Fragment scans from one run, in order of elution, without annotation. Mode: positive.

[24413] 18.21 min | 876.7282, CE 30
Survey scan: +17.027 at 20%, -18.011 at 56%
184.0522:6 184.0730:100 269.7518:2 293.2119:5 805.4677:3

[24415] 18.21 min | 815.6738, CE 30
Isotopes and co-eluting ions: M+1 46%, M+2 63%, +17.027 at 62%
88.1117:11 184.0731:100 432.5069:5 577.3585:5

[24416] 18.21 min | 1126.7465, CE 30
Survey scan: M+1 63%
119.0855:100 146.5124:62 501.5644:71

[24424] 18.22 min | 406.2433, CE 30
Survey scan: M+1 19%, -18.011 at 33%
52.9312:24 59.0900:24 82.9515:22 88.1121:100 102.1269:33 235.0693:24

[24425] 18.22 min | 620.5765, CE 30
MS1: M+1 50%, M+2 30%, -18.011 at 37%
81.0699:100 88.1118:53 95.0852:60 102.1279:49 107.0850:49 109.1015:69 113.9698:35 121.1011:63 123.1166:49 184.0737:86

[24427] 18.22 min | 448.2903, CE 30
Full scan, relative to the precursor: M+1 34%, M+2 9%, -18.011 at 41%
58.9043:8 88.1118:100 96.2330:7 120.6515:8 229.2567:7

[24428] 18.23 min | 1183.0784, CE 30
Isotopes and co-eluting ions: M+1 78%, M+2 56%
187.9465:72 618.9435:78 643.7300:72 1062.1539:100

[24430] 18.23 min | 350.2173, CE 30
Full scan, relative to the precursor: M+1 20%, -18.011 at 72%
76.7954:85 137.7651:100 149.7099:84 152.7778:90 156.3973:96 200.8539:94 332.0655:96

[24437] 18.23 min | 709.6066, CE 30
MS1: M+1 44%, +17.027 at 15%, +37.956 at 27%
88.1119:100 93.8824:6 144.0978:7 495.2547:8 496.2721:19 552.3301:18 608.3919:12

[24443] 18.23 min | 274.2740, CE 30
64.2081:9 105.0937:8 202.8271:8 274.2738:100

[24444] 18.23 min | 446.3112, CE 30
53.3125:11 56.4689:11 59.6931:12 67.6498:13 68.3503:13 88.1118:100 92.3800:12 102.1277:32 128.2400:14 378.9071:12

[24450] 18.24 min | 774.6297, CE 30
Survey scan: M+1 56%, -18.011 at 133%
104.6742:19 106.7344:21 160.2915:21 184.0723:100

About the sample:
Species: Caenorhabditis elegans
Acquired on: Thermo Orbitrap ID-X Tribrid
Study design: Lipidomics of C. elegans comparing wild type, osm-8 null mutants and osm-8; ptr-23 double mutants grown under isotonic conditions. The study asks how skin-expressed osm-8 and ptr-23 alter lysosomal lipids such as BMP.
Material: whole worms (day 1 adults)
Medium: NGM plates with OP50, 51 mM NaCl
Time: day 1 adult
Method: positive mode lipidomics, C18
Genotype: wild type
Project: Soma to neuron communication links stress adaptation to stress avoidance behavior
